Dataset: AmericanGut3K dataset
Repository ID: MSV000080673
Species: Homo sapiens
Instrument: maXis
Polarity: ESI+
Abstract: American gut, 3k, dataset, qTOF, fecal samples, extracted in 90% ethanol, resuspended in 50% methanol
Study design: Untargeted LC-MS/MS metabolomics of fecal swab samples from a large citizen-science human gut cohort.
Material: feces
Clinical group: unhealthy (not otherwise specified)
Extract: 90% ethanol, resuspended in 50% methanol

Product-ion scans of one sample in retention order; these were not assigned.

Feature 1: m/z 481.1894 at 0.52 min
ABUNDANT: 481.1876
LOW ABUNDANCE: 111.0436, 156.0967, 194.0838, 200.0636, 201.1923, 207.0943, 218.9242, 231.0316, 244.1706, 252.1497, 346.9593, 370.0276, 392.0498, 393.0177, 411.1200, 446.2925, 449.9831

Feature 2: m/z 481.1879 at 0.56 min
ABUNDANT: 481.1895
LOW ABUNDANCE: 145.0595, 151.0320, 192.0877, 214.1226, 215.0186, 226.9571, 241.0221, 243.0822, 258.0756, 281.1600, 305.1789, 319.0687, 325.0711, 371.0276, 421.1678, 463.1805, 478.1711

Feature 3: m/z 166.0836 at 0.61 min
ABUNDANT: 120.0784, 166.0875
LESS ABUNDANT: 125.9840, 131.0478
LOW ABUNDANCE: 84.9571, 119.0677, 120.9649, 121.0843, 124.0770, 139.9821, 143.9913, 154.0349

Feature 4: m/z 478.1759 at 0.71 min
ABUNDANT: 143.0684, 185.0808, 279.1410, 478.1825
LESS ABUNDANT: 110.9701, 113.0529, 155.0678, 157.0856, 203.0931, 249.0777, 251.0596, 260.9347, 280.1463, 292.0588, 389.1550, 410.9226, 421.1729, 463.1830

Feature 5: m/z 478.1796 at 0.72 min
ABUNDANT: 113.0573, 143.0692, 185.0844, 203.0889, 279.1438, 478.1770
LESS ABUNDANT: 85.0260, 97.0243, 127.0754, 155.0661, 161.0747, 167.0679, 274.9866, 352.0830, 359.2068, 361.1551, 395.1142, 463.1596

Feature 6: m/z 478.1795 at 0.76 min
ABUNDANT: 113.0585, 143.0668, 185.0813, 279.1379, 421.1637, 478.1812
LESS ABUNDANT: 97.0212, 101.0595, 110.9752, 127.0434, 155.0651, 161.0788, 203.0907, 237.0775, 249.0802, 258.0912, 376.9996, 437.1467

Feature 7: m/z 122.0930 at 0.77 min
ABUNDANT: 122.0946
LOW ABUNDANCE: 96.9987, 106.0728, 113.9609

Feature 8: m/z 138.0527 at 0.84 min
ABUNDANT: 126.0425, 135.0457, 138.0528
LESS ABUNDANT: 111.0843, 117.0340
LOW ABUNDANCE: 97.0646, 120.0477, 131.9953

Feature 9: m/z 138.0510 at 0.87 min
ABUNDANT: 126.0415, 138.0531
LESS ABUNDANT: 121.0305, 135.0477
LOW ABUNDANCE: 82.0172, 105.0448, 121.0757

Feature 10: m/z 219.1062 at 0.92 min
ABUNDANT: 84.9594, 202.1120, 217.1049, 219.1036
LESS ABUNDANT: 90.0461, 90.9765, 98.0229, 100.0726, 116.0286, 161.9012, 194.9428, 202.0862

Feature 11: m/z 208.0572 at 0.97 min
ABUNDANT: 162.0533
LESS ABUNDANT: 103.0339, 144.0462, 163.0574, 190.0488, 208.0572
LOW ABUNDANCE: 87.0428, 116.0467, 125.9774, 134.0496, 143.9938, 161.0467, 162.9704, 163.0929, 188.9402, 190.0782, 191.0505, 191.0840

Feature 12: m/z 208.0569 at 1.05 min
ABUNDANT: 162.0516
LESS ABUNDANT: 144.0424, 190.0479
LOW ABUNDANCE: 117.0498, 125.0484, 148.0370, 163.0529, 174.9876, 179.8968, 180.0589, 186.9619, 189.0823, 197.1313

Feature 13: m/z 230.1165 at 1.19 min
ABUNDANT: 230.1146
LESS ABUNDANT: 84.0848, 207.0144
LOW ABUNDANCE: 88.0585, 155.9723, 162.0039, 168.1024, 176.9415, 193.1233, 205.9665, 212.1526, 220.0838, 220.9593, 224.9403, 225.1306, 226.0372

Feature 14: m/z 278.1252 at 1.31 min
ABUNDANT: 259.1134, 278.1274
LESS ABUNDANT: 86.0930, 91.0523, 136.0738, 157.1310, 174.9020, 182.9901, 193.0952, 193.9669, 207.0481, 228.8894, 233.0683, 251.0678, 251.9321, 252.8729, 255.9963, 258.8715

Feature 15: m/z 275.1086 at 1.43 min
ABUNDANT: 275.1083
LESS ABUNDANT: 157.0943
LOW ABUNDANCE: 129.1025, 136.0080, 137.0121, 137.0798, 160.0231, 160.0953, 189.9422, 199.0196, 206.9198, 212.0163, 219.0051, 222.0138, 229.1325, 229.9409, 256.1499, 273.1701

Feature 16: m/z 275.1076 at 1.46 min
ABUNDANT: 275.1076
LOW ABUNDANCE: 84.9539, 109.0962, 118.0890, 129.1039, 157.0915, 163.0258, 169.0605, 194.9404, 211.9855, 215.0641, 215.1150, 231.0645, 231.0878, 251.0778, 256.1070, 259.1044, 260.9296

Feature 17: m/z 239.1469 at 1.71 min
ABUNDANT: 89.0579, 133.0842, 239.1459
LESS ABUNDANT: 177.1123, 195.1273, 220.9824
LOW ABUNDANCE: 109.0989, 117.0882, 134.0835, 160.0496, 171.9654, 179.1178, 179.7821, 193.1294, 208.0394, 209.9461, 211.9336, 221.1392

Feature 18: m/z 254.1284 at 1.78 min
ABUNDANT: 89.0581, 103.0372, 133.0824, 239.1475
LESS ABUNDANT: 87.0396, 121.0837, 131.0702, 151.0983, 177.1057, 207.1209
LOW ABUNDANCE: 103.0750, 107.0629, 119.0663, 134.0810, 147.0615, 214.9998, 235.1127, 252.1423

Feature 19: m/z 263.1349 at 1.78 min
ABUNDANT: 261.1290
LESS ABUNDANT: 263.1349
LOW ABUNDANCE: 84.0780, 86.0953, 116.9832, 146.9024, 171.9946, 176.0757, 176.1010, 193.0622, 202.0234, 205.0469, 216.0041, 216.9588, 246.0483, 250.0635, 260.3033

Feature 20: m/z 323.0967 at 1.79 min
ABUNDANT: 277.0961
LESS ABUNDANT: 163.0275, 189.0430, 207.0505, 233.0706, 251.0769, 277.0638, 295.1049
LOW ABUNDANCE: 80.0205, 106.0652, 139.1048, 164.0305, 208.0555, 218.1337, 229.1053, 270.9915, 305.0854, 306.1361

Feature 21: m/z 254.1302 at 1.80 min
ABUNDANT: 89.0560, 103.0356, 133.0844, 239.1469
LESS ABUNDANT: 87.0428, 121.0824, 131.0676, 177.1104, 207.1213
LOW ABUNDANCE: 90.0581, 141.0437, 151.0969, 166.0582, 178.9155, 195.1197, 208.1278, 235.0983, 248.9427

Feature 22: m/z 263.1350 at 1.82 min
ABUNDANT: 261.1261
LESS ABUNDANT: 263.1316
LOW ABUNDANCE: 84.0776, 95.0829, 116.9297, 131.0015, 205.0788, 215.0579, 231.1539, 238.8854, 238.9576, 246.0963, 252.0795, 261.0461, 261.0732

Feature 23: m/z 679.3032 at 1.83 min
ABUNDANT: 143.0687, 203.0920, 279.1437
LESS ABUNDANT: 97.0266, 113.0623, 183.0839, 185.0788, 204.0952, 221.0963, 383.1489, 436.4103
LOW ABUNDANCE: 172.9969, 263.0520, 300.0127, 437.9210, 456.7881, 494.9869, 587.9967

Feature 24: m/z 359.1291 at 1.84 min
ABUNDANT: 359.1310
LESS ABUNDANT: 97.0262, 139.0353, 155.0682, 249.0783, 269.0311, 313.0501, 317.0881, 350.1281, 357.2557
LOW ABUNDANCE: 177.0558, 179.0768, 207.0248, 227.0799, 258.9026, 278.0936, 297.1022, 332.0464

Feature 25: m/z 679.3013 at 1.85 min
ABUNDANT: 143.0676, 185.0812, 203.0891, 221.0992, 279.1415
LESS ABUNDANT: 81.0337, 85.0249, 97.0264, 113.0574, 145.0450, 183.0879, 186.0760, 204.0912, 282.0778, 383.1435, 496.3617, 520.4598, 622.0156

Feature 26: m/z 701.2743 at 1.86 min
ABUNDANT: 701.2813
LESS ABUNDANT: 183.0852, 359.1263, 399.0024, 450.9800, 644.0173
LOW ABUNDANCE: 119.0695, 147.0598, 203.1051, 319.1315, 363.1034, 408.9854, 465.1841, 499.0344, 539.2397, 570.9127, 581.2211, 641.2813

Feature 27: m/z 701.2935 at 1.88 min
ABUNDANT: 701.2864
LESS ABUNDANT: 644.0212
LOW ABUNDANCE: 130.1684, 221.1105, 254.9783, 307.1089, 359.1230, 407.1048, 447.2098, 453.1455, 465.1837, 471.8706, 564.0441, 567.0887, 638.6664, 653.1764, 698.2787, 699.7916

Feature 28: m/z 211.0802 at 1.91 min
ABUNDANT: 211.0813
LESS ABUNDANT: 126.0629, 154.0559
LOW ABUNDANCE: 83.0835, 95.0416, 111.9091, 125.9844, 129.9768, 147.9443, 155.0625, 158.9692, 165.0007, 167.0886, 169.0652, 176.9184, 190.8605, 193.0818, 196.0570

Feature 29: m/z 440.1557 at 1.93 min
ABUNDANT: 440.1589
LESS ABUNDANT: 233.0428, 297.1042
LOW ABUNDANCE: 168.0659, 171.0353, 175.0028, 234.0111, 250.0219, 270.0467, 275.0500, 303.9865, 304.1634, 319.0435, 353.0975, 363.1452, 388.1101, 390.9058, 395.0844

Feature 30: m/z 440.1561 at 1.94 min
ABUNDANT: 440.1571
LESS ABUNDANT: 95.0865, 99.0478, 183.1247, 199.0556, 249.0855, 259.0486, 278.1030, 301.0897, 334.7411
LOW ABUNDANCE: 222.0644, 245.0486, 301.0209, 313.1336, 331.1190, 350.1152, 357.9462, 438.2199
